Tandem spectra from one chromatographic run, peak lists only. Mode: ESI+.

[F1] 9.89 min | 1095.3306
# minor [<15%]
59.0627,849.6783,849.7217
# dominant [>50%]
1095.3153

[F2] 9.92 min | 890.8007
# minor [<15%]
575.5051,576.5073,591.4956,605.5448,616.5009,617.5090
# intermediate [15-50%]
577.5192,873.7502
# dominant [>50%]
578.5239,579.5269

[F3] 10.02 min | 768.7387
# minor [<15%]
467.4093,579.5325
# intermediate [15-50%]
551.5038
# dominant [>50%]
495.4407,523.4725

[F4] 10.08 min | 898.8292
# minor [<15%]
550.4921,551.4960,574.4924,597.4886,605.5424,623.5085,624.5078,626.5245,627.5272,863.7466,895.9141
# intermediate [15-50%]
575.5029,576.5087,577.5122,598.4930,602.5239,625.5139
# dominant [>50%]
599.5004,600.5085,601.5139,603.5276,881.7541

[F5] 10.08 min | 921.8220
# minor [<15%]
293.2256,311.2379,312.2410,313.2726,314.2759,337.2740,573.4833,574.4859,599.5048,600.5071,622.4894,650.5231,886.7352,918.8323
# intermediate [15-50%]
623.5038,624.5078,647.5043,648.5084,904.7503
# dominant [>50%]
575.5040,576.5071

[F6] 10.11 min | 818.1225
# minor [<15%]
521.4324,551.5187
# intermediate [15-50%]
184.0741,185.0708,355.0833,519.4586,521.4582,575.5053,577.5183
# dominant [>50%]
518.5195,547.4685,800.7979

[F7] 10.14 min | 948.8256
# minor [<15%]
295.2422,313.2538,315.2683,337.2741,339.2896,573.4866,602.5209,603.5279,625.5203,626.5234,627.5306,653.5528,675.5350,677.5482,913.7651,945.7722
# intermediate [15-50%]
599.5037
# dominant [>50%]
601.5203,649.5195,651.5359,931.7768

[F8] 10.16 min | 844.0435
# intermediate [15-50%]
184.0714,549.4935,573.4965,599.5003,827.6962
# dominant [>50%]
547.4767

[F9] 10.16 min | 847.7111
# minor [<15%]
261.2220,263.2385,313.2752,577.5211,578.5240,812.7264,845.0565
# intermediate [15-50%]
547.4743,548.4775,551.5049,552.5095,575.5046,601.5209,602.5256,830.7365
# dominant [>50%]
549.4895,550.4921,573.4893,574.4929,576.5079

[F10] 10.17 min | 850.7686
# minor [<15%]
548.4836,549.4852,550.4871,551.4941,552.5027,553.5067,554.5080,573.4863,574.4948,575.4941,576.5050,577.5021,578.5166,579.5183,580.5325,603.5357,604.5297,605.5392,815.6815,815.7289,833.7512
# dominant [>50%]
850.7718

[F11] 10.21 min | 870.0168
# intermediate [15-50%]
264.2678,265.2694,549.4873,554.5096,571.4520,571.4727,574.4792,577.5156,579.5217,588.5980,589.5980,596.4802,782.5771,851.7346,851.8325,853.7123,853.7379,855.7452
# dominant [>50%]
573.4952,575.5045,597.4874,599.5038

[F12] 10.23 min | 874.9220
# minor [<15%]
261.2207,262.2238,263.2344,264.2395,313.2735,314.2765,573.4879,856.7427,871.9843
# intermediate [15-50%]
574.4910,578.5216,579.5248,599.5037,602.5226,603.5252,839.7412
# dominant [>50%]
575.4982,576.5056,577.5094,600.5064,601.5097,857.7505

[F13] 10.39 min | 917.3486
# minor [<15%]
611.8799,614.8960
# dominant [>50%]
612.8846,613.8918,917.3462

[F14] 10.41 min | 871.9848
# minor [<15%]
250.2545,572.4883,577.5270,588.6120,599.4788,600.5422,837.7247,854.7129,854.8169,855.7230
# intermediate [15-50%]
551.4980,574.4807,576.5090,598.5021,600.5084,601.5071,601.5267,854.7405,855.7621
# dominant [>50%]
573.4854,575.5068,599.5126

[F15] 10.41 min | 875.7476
# minor [<15%]
263.2369,264.2403,265.2528,313.2740,314.2774,339.2902,552.5076,573.4883,574.4918,580.5346,603.5383,840.7533,872.9984
# intermediate [15-50%]
604.5344
# dominant [>50%]
575.5018,576.5054,577.5170,578.5204,601.5178,602.5215,858.7634

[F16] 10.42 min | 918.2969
# intermediate [15-50%]
612.8875,614.8992
# dominant [>50%]
613.8922

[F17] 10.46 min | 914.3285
# minor [<15%]
589.5189,591.5358,592.5411,593.5355,612.8839,613.8895,615.6294,626.5189,627.5338,629.5453,632.6368,634.6434,895.8740,896.8788,897.7870
# intermediate [15-50%]
601.5140,609.8658,610.8724,611.8784,615.5339,617.5490
# dominant [>50%]
914.3319

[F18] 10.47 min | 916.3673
# minor [<15%]
602.5220,603.5257,610.8707,614.8959,615.5417,616.5388,617.5449,618.5546,619.5522,899.7907
# intermediate [15-50%]
613.8901
# dominant [>50%]
611.8795,612.8865

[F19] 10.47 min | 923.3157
# minor [<15%]
88.1116,577.5226,578.5254,579.5135,599.5076,601.5180,602.5219,624.5092,626.5193,650.5112,650.5237,906.7605,906.7844
# dominant [>50%]
923.3100

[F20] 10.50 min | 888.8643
# minor [<15%]
263.2374,577.5195,587.5054,617.5507,853.7637,885.9641
# intermediate [15-50%]
575.5052,603.5355,615.5363,871.7773
# dominant [>50%]
589.5196,591.5349,601.5200

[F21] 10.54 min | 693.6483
# minor [<15%]
676.6021
# intermediate [15-50%]
369.3519,372.3602
# dominant [>50%]
370.3548,371.3580

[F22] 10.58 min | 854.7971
# minor [<15%]
551.5008,552.5055,553.5102,554.5156,555.5159,577.5045,578.5269,579.5268,581.5344,582.5452,609.5629,852.0637
# intermediate [15-50%]
580.5300
# dominant [>50%]
854.7982

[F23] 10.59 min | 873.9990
# minor [<15%]
263.2393,264.2676,265.2696,578.5062,578.5244,591.5278,603.5315,838.7554
# intermediate [15-50%]
573.4944,574.4966,577.5248,599.5036,601.5180,602.5238
# dominant [>50%]
575.5027,576.5081,600.5028,856.7527

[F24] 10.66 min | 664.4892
# minor [<15%]
243.2104,367.3291,439.2008,440.1984,495.2713,552.3676,607.3928,629.5147,646.6432,647.6907
# intermediate [15-50%]
496.2654,552.3289,608.3924,629.5452,647.5525
# dominant [>50%]
369.3522

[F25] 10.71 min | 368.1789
# minor [<15%]
102.0906,145.0981,147.1172,159.1127,160.1193,199.9644,200.1537,323.3061,323.3220
# intermediate [15-50%]
89.1161
# dominant [>50%]
88.1129

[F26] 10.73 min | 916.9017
# minor [<15%]
575.5048,589.5183,591.5362,605.5526,631.5693,634.6513,643.5637,898.8935,899.8094
# intermediate [15-50%]
601.5207,615.5361,619.5676,629.5511
# dominant [>50%]
603.5360,617.5522

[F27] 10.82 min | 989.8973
# minor [<15%]
103.1317,603.5354,871.7750,883.7850,907.7657,962.8685,972.8262
# intermediate [15-50%]
103.0886
# dominant [>50%]
102.1276

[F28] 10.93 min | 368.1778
# minor [<15%]
90.1179,102.0916,323.3172,333.2698,368.1793
# intermediate [15-50%]
89.1154
# dominant [>50%]
88.1122

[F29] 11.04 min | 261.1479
# minor [<15%]
95.0845,98.9821,242.9747
# intermediate [15-50%]
93.0762,99.9804,121.0970,137.1022,140.0021,141.0048,158.9930,159.0348,160.0399
# dominant [>50%]
98.9716,149.1373,160.0072,201.0688

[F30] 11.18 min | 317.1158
# minor [<15%]
88.1123,128.9511,210.9855,216.9894,256.9738,258.2532,282.2419
# dominant [>50%]
317.1154

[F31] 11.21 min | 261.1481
# minor [<15%]
69.0757
# intermediate [15-50%]
118.9661,139.0767,140.0029,141.0054,142.0331,158.9974,160.0072,160.0156,201.0160,201.0681
# dominant [>50%]
98.9748,99.9784,160.0365

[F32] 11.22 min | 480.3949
# minor [<15%]
90.1176,372.9584,414.2787,430.2152,445.3615,462.2409,462.2665,463.3984
# intermediate [15-50%]
89.1145,167.9934
# dominant [>50%]
88.1120,480.3954

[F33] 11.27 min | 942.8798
# minor [<15%]
337.2717,369.3539,575.5144,577.5087,593.5891,599.5009,601.4893,601.5245,603.5235,603.5448,619.6066,643.6052,647.6358,647.6632,669.5793,669.6060,884.7818,925.8574,925.9335,939.8676
# intermediate [15-50%]
645.6161
# dominant [>50%]
942.8724

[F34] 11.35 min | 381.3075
# minor [<15%]
60.0830
# intermediate [15-50%]
103.1307
# dominant [>50%]
102.1278

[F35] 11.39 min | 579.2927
# intermediate [15-50%]
579.2932
# dominant [>50%]
301.1413

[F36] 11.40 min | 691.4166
# minor [<15%]
369.3553,370.3549
# intermediate [15-50%]
301.1415,691.4217
# dominant [>50%]
413.2677

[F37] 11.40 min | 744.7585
# minor [<15%]
111.1164,184.0730,298.2783,333.3468,447.5237,464.5273,517.4943,543.5790,603.5223,603.5482,615.6022,624.8729,640.7704,640.9383,709.5268,714.9548,727.5317,727.7676
# intermediate [15-50%]
447.4915,727.7344
# dominant [>50%]
744.7646

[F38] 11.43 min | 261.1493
# minor [<15%]
88.1142,118.9756,123.1131,124.0238,140.9835,141.0022,143.0541,160.0367,201.0759,208.1537,242.9642,261.1487
# intermediate [15-50%]
99.9800,140.0015,142.0382,158.9909,159.0289,160.0047,201.0614,244.1107
# dominant [>50%]
98.9763,201.0225

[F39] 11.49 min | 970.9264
# minor [<15%]
369.3571,599.5034,603.5457,645.6281,697.6550,875.6021,967.7869
# intermediate [15-50%]
601.5209,953.8894
# dominant [>50%]
671.6362,673.6518

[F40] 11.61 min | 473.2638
# minor [<15%]
59.0623,88.1117,195.0045,226.9924,301.1397,357.1514,378.9144,413.1750,414.2722,415.2765
# dominant [>50%]
413.2646,473.2638

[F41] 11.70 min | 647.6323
# minor [<15%]
441.2941,591.3959,645.5593
# dominant [>50%]
647.6353

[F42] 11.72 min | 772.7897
# minor [<15%]
184.0717,279.2285,298.2740,413.2814,492.5451,492.5621,608.8812,643.6414,668.7826,671.5857,694.8274,707.4510,710.7491,710.9467,712.8946,713.0226,729.4725,731.4238,755.5662
# intermediate [15-50%]
475.5209,755.7663
# dominant [>50%]
772.7963

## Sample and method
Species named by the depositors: Homo sapiens
Study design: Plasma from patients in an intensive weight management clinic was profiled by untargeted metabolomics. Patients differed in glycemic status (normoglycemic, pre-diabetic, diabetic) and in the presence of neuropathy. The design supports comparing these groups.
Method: reversed-phase LC-MS QTOF positive mode
Neuropathy: Neuropathy
Clinical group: Pre-diabetic
Title: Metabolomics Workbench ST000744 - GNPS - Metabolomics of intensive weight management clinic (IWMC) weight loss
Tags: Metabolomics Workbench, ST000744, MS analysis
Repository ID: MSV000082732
